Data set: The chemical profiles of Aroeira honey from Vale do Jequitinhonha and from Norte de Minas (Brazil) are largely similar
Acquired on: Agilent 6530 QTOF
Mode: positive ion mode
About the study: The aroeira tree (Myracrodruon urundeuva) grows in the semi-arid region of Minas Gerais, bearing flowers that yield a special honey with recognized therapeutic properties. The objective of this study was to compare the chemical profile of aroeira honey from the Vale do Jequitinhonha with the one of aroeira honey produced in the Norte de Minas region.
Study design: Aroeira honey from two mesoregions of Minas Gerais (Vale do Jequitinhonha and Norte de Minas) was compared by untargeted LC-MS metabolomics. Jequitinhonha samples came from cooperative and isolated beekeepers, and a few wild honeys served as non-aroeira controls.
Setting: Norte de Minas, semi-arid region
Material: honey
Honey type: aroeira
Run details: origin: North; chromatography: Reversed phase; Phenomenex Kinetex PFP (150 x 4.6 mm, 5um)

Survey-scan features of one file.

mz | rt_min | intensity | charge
281.131 | 11.69 | 1.0e3 | -
446.171 | 11.70 | 1.5e3 | -
286.140 | 11.70 | 1.5e3 | -
313.157 | 11.70 | 1.3e3 | -
151.107 | 11.70 | 1.3e3 | -
265.099 | 11.70 | 1.1e3 | -
243.117 | 11.71 | 2.4e3 | -
353.096 | 11.71 | 1.9e3 | -
414.196 | 11.71 | 1.9e3 | -
432.184 | 11.71 | 1.8e3 | 1
348.085 | 11.71 | 1.5e3 | -
477.819 | 11.71 | 1.4e3 | -
133.062 | 11.71 | 1.4e3 | -
225.021 | 11.71 | 1.3e3 | -
137.095 | 11.71 | 1.2e3 | -
163.072 | 11.71 | 1.1e3 | -
373.181 | 11.72 | 4.4e3 | 1
406.214 | 11.72 | 4.3e3 | 2
348.119 | 11.72 | 2.2e3 | -
318.122 | 11.72 | 2.0e3 | -
186.146 | 11.72 | 1.5e3 | -
383.120 | 11.72 | 1.3e3 | -
133.047 | 11.72 | 1.2e3 | -
281.039 | 11.72 | 1.1e3 | -
353.100 | 11.73 | 2.1e3 | -
241.118 | 11.73 | 1.9e3 | -
283.094 | 11.73 | 1.4e3 | -
198.124 | 11.73 | 1.4e3 | -
240.135 | 11.73 | 1.3e3 | -
116.927 | 11.73 | 1.1e3 | -
175.113 | 11.73 | 1.0e3 | -
303.146 | 11.73 | 1.6e3 | -
395.204 | 11.73 | 1.3e3 | -
141.955 | 11.73 | 1.3e3 | -
109.026 | 11.73 | 1.1e3 | -
105.031 | 11.73 | 1.1e3 | -
170.993 | 11.73 | 1.1e3 | -
411.151 | 11.73 | 1.1e3 | -
410.149 | 11.74 | 2.3e3 | -
455.180 | 11.74 | 1.5e3 | 1
188.070 | 11.74 | 1.1e3 | -
309.123 | 11.74 | 1.0e3 | -
255.113 | 11.74 | 9.9e2 | -
308.087 | 11.75 | 1.7e3 | -
239.124 | 11.75 | 1.1e3 | -
407.122 | 11.75 | 1.0e3 | -
130.062 | 11.76 | 2.6e3 | -
185.112 | 11.76 | 1.4e3 | -
255.118 | 11.76 | 1.2e3 | -
349.179 | 11.76 | 1.0e3 | -
123.113 | 11.77 | 1.8e3 | -
632.258 | 11.77 | 1.5e3 | -
122.123 | 11.77 | 1.2e3 | -
193.120 | 11.77 | 1.1e3 | -
339.139 | 11.77 | 1.1e3 | -
344.147 | 11.78 | 2.1e3 | -
448.225 | 11.78 | 1.8e3 | -
307.108 | 11.78 | 1.4e3 | -
311.107 | 11.78 | 1.4e3 | -
352.099 | 11.78 | 1.1e3 | -
250.083 | 11.78 | 1.1e3 | -
144.098 | 11.78 | 1.0e3 | -
245.077 | 11.78 | 1.9e3 | -
331.169 | 11.78 | 1.8e3 | -
142.120 | 11.78 | 1.4e3 | -
105.039 | 11.78 | 1.3e3 | -
289.151 | 11.78 | 1.2e3 | -
394.122 | 11.78 | 1.1e3 | -
361.215 | 11.78 | 1.1e3 | -
163.036 | 11.78 | 9.9e2 | -
351.135 | 11.78 | 9.9e2 | -
150.024 | 11.79 | 4.1e3 | -
469.152 | 11.79 | 4.1e3 | 1
329.169 | 11.79 | 3.5e3 | -
175.021 | 11.79 | 3.5e3 | -
315.153 | 11.79 | 2.8e3 | -
393.295 | 11.79 | 2.8e3 | -
331.106 | 11.79 | 1.7e3 | -
204.977 | 11.79 | 1.4e3 | -
251.127 | 11.79 | 1.4e3 | -
227.122 | 11.79 | 1.3e3 | -
279.118 | 11.79 | 1.2e3 | -
479.116 | 11.79 | 1.2e3 | -
136.019 | 11.79 | 1.1e3 | -
379.279 | 11.79 | 1.1e3 | -
341.264 | 11.79 | 1.0e3 | -
177.019 | 11.79 | 1.0e3 | -
232.026 | 11.80 | 3.7e3 | -
217.049 | 11.80 | 3.5e3 | -
107.047 | 11.80 | 3.4e3 | -
363.118 | 11.80 | 3.0e3 | -
249.039 | 11.80 | 2.7e3 | -
194.971 | 11.80 | 2.5e3 | -
288.976 | 11.80 | 2.4e3 | -
218.046 | 11.80 | 2.3e3 | -
235.058 | 11.80 | 2.0e3 | -
453.174 | 11.80 | 1.9e3 | -
365.028 | 11.80 | 1.9e3 | -
325.121 | 11.80 | 1.7e3 | -
355.169 | 11.80 | 1.6e3 | -
